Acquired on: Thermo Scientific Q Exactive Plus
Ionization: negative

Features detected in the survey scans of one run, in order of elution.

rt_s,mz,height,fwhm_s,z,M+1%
622,431.1389,9.1e4,4,-,-
623,293.1038,4.4e5,4,1,16
623,480.2975,9.9e4,4,1,41
623,1047.5654,2.7e5,4,1,49
624,624.3398,1.6e5,4,1,46
625,484.2748,1.4e5,4,1,30
625,381.2290,2.8e5,4,1,23
625,438.1964,1.2e5,3,1,25
625,653.3203,1.0e5,8,1,37
626,526.2490,1.4e5,4,1,29
626,397.2062,9.6e4,5,1,19
626,225.1138,6.4e5,5,1,12
627,497.3132,2.7e5,3,1,26
628,373.2604,1.8e5,5,1,22
628,373.0938,3.2e5,4,1,21
628,343.2135,1.3e5,5,1,25
629,514.2855,6.9e5,3,1,30
629,1091.5732,2.2e5,4,1,53
630,607.3151,6.2e5,9,1,36
630,426.1960,1.4e5,3,1,23
630,467.2120,1.8e5,3,1,27
631,568.2961,6.0e5,3,1,31
631,480.2151,1.7e5,6,-,-
631,421.2605,1.7e5,4,1,30
631,467.2659,1.4e5,4,1,23
631,329.2342,1.3e5,4,1,18
631,517.3183,1.1e5,4,1,32
633,413.2013,4.4e5,7,1,22
633,626.3557,2.2e5,3,1,37
633,411.1856,1.1e5,4,1,21
633,1135.5998,2.0e5,3,1,58
633,529.3394,1.9e5,3,1,32
633,227.1295,1.4e5,4,1,12
634,453.2880,2.3e5,2,1,31
634,753.8004,1.3e5,3,2,81
634,426.2052,9.5e4,3,-,-
634,415.2171,1.3e5,3,1,26
634,450.2985,1.2e5,5,1,31
635,405.2649,7.5e5,3,1,26
635,473.2528,2.0e5,3,1,33
635,811.5614,1.9e5,2,1,54
635,573.2559,8.9e4,3,2,49
636,146.9662,7.1e5,23,-,-
636,290.1438,1.6e5,6,1,16
636,1047.5654,8.7e4,5,1,51
636,271.0618,6.3e5,3,1,15
636,527.3236,8.8e4,6,1,28
637,485.2223,8.0e5,5,1,25
637,397.1697,1.7e5,4,1,21
637,1179.6266,1.4e5,4,1,59
638,411.2396,5.4e5,4,1,24
638,428.2298,9.9e4,4,1,27
638,146.9390,2.1e5,95,-,-
638,482.2308,1.6e5,7,1,27
638,441.2042,8.9e4,3,-,-
639,531.3007,3.3e5,3,1,32
639,129.9760,9.9e4,56,-,-
639,518.2042,1.7e5,4,1,30
639,315.1821,1.2e5,5,1,17
639,540.2248,9.2e4,4,1,29
640,379.2133,7.3e5,4,1,24
640,443.2117,1.2e5,4,1,26
641,269.0461,7.8e5,4,1,16
641,485.1860,4.0e5,3,1,25
641,331.1307,1.7e5,3,1,17
641,393.2654,9.2e4,5,1,23
641,426.2045,8.8e4,3,-,-
641,430.2275,9.3e4,4,1,27
642,387.2032,5.1e5,4,1,19
642,536.2148,1.3e5,4,1,33
642,529.2850,2.2e5,5,1,31
642,495.2973,1.1e5,5,1,32
642,599.2522,1.1e5,3,1,35
643,513.3442,3.9e5,3,1,32
643,471.2036,2.4e5,4,1,30
644,357.0871,9.9e4,3,1,23
644,573.2561,1.0e5,3,2,53
644,313.1201,9.0e4,4,1,17
645,427.1803,1.1e5,4,1,26
646,607.3149,8.9e5,4,1,38
646,327.2184,3.0e5,8,1,19
646,655.3082,1.1e5,4,2,60
647,423.2759,3.9e5,3,1,24
647,499.3287,2.6e5,3,1,24
647,153.1288,1.2e5,4,-,-
649,367.1591,3.1e5,4,1,21
649,331.1307,1.2e5,4,1,20
649,327.0881,1.1e5,3,1,18
649,223.1015,9.0e4,5,-,-
649,357.1351,8.7e4,4,1,21
649,411.1854,7.1e5,4,1,23
650,415.1439,4.5e5,4,1,20
650,335.1871,1.1e5,4,1,19
650,449.2553,1.4e5,4,1,26
651,493.2249,3.4e5,3,1,25
651,467.2118,3.1e5,5,1,27
651,285.0410,2.4e5,4,1,17
651,556.2204,1.7e5,3,1,27
651,214.8805,1.6e5,56,-,-
652,589.2860,1.1e5,2,2,61
